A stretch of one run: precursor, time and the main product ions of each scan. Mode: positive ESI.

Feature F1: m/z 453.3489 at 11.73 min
187.037	100
188.037	22
239.147	16
229.085	15
189.040	14
352.397	14
451.230	13
349.420	13
411.359	13
276.017	13

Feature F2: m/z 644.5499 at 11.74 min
641.417	100
642.602	65
628.607	58
149.094	55
642.396	55
347.131	53
333.292	52
331.178	51
111.119	48
264.265	48

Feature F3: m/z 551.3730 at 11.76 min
481.258	100
549.347	78
482.261	66
516.511	53
379.932	51
483.370	50
523.292	50
122.099	48
184.070	48
296.325	47

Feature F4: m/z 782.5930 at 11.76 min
184.073	100
643.516	15
146.980	15
646.933	12
599.504	11
224.984	11
780.539	10
577.957	10
644.617	10
226.952	9

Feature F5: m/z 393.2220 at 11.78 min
220.953	100
349.190	97
377.362	90
390.244	85
231.017	78
265.963	78
333.180	77
391.199	67
270.227	60
308.381	58

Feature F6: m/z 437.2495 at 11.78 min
435.227	100
217.103	61
154.032	58
367.194	55
195.095	52
226.968	51
233.121	49
311.101	47
129.989	45
233.075	45

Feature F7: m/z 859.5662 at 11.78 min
184.073	100
441.291	94
857.678	86
857.517	82
856.592	77
795.633	75
174.137	71
343.223	71
733.505	69
855.630	69

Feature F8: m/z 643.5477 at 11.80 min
640.410	100
641.416	75
641.599	38
639.409	30
265.963	29
641.513	26
440.939	24
641.323	24
573.402	23
367.331	22

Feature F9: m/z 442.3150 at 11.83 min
315.110	100
440.225	81
193.093	80
275.117	75
245.157	71
265.959	69
438.754	69
150.099	68
155.105	68
173.075	68

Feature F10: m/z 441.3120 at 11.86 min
231.083	100
439.262	98
275.108	95
237.005	94
438.238	92
133.088	85
216.900	84
245.160	84
217.119	82
243.118	81

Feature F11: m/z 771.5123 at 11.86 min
226.949	100
430.910	87
566.890	87
498.899	69
767.527	68
769.593	53
469.923	52
336.926	41
429.239	39
428.938	38

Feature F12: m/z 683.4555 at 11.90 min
613.489	100
619.527	83
681.407	73
276.949	72
158.974	71
613.350	68
614.356	68
291.223	67
663.451	65
550.936	64

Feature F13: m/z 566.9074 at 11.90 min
362.922	100
226.949	80
158.964	57
294.940	50
565.328	38
565.366	29
213.133	24
320.187	22
529.312	21
426.411	20

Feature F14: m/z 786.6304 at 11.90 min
184.073	100
184.102	20
784.575	17
174.938	16
357.149	15
783.570	15
782.572	14
665.497	13
186.075	13
430.914	13

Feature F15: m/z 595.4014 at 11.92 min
525.283	100
565.300	43
186.105	40
238.272	40
174.087	39
393.212	38
319.142	36
528.274	36
553.803	36
514.893	36

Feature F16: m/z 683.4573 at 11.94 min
614.487	100
613.477	58
619.529	44
384.109	38
613.344	36
226.950	36
430.915	31
352.902	31
301.212	30
448.098	30

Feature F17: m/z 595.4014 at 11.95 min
525.292	100
593.375	66
526.290	41
470.256	39
593.519	36
349.182	28
141.978	27
527.299	27
209.061	26
231.117	26

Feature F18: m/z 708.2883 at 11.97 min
667.238	100
669.230	67
651.205	43
668.241	41
670.240	21
643.528	18
652.214	16
653.207	11
654.208	10
612.180	10

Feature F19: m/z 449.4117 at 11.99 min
381.298	100
447.275	66
226.946	53
446.277	50
243.953	47
382.285	46
387.062	46
380.192	45
392.238	45
403.188	45

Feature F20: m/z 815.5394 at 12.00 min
184.075	100
812.611	75
813.629	63
643.518	56
120.973	51
745.622	48
361.281	47
591.963	43
811.081	42
677.127	41

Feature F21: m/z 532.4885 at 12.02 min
529.323	100
530.322	59
529.821	57
403.923	45
329.095	40
464.204	39
135.004	39
139.040	35
162.886	35
529.445	35

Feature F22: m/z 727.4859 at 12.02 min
184.072	100
713.468	44
451.764	39
641.347	38
395.179	38
642.361	38
216.926	37
637.715	35
133.092	34
136.113	33

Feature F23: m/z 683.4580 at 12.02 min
173.075	100
619.522	90
613.343	68
574.513	62
681.531	53
681.093	49
640.562	47
546.304	44
681.378	44
335.073	42

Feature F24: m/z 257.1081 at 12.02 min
185.132	100
255.150	95
215.162	76
189.045	70
190.959	68
173.133	62
129.982	54
239.136	50

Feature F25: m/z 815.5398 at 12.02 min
184.069	100
265.962	69
226.949	67
361.278	64
813.623	53
713.968	51
681.508	47
339.296	46
479.354	44
166.057	41

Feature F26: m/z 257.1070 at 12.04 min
168.033	100
142.182	92
255.181	86
167.084	79
177.109	79
175.134	73
189.084	73
132.838	71
103.020	64
120.989	62

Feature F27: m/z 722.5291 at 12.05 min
719.574	100
184.075	93
657.363	51
519.019	47
276.844	44
125.002	43
720.574	42
158.960	41
216.918	41
133.088	40

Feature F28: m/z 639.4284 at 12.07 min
637.495	100
226.949	95
637.330	80
570.308	68
268.301	56
261.176	50
429.384	50
367.186	49
135.000	48
507.234	47

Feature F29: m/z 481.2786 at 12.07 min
441.300	100
259.078	17
459.792	17
283.179	17
443.300	16
242.929	16
364.298	16
442.311	16
163.092	15
217.105	15

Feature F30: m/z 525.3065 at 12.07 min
522.600	100
261.138	46
146.018	41
523.599	40
523.771	39
470.882	38
256.261	37
456.207	36
298.163	34
339.180	34

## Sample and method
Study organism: Homo sapiens
Acquired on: maXis
Preparation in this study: Samples extracted with ethyl acetate or methanol; analysed by LC-MS/MS on a maXis qTOF instrument.
Sample: extract: methanol; clinical group: cystic fibrosis
Title: Lung cysticFibrosis tandemMS
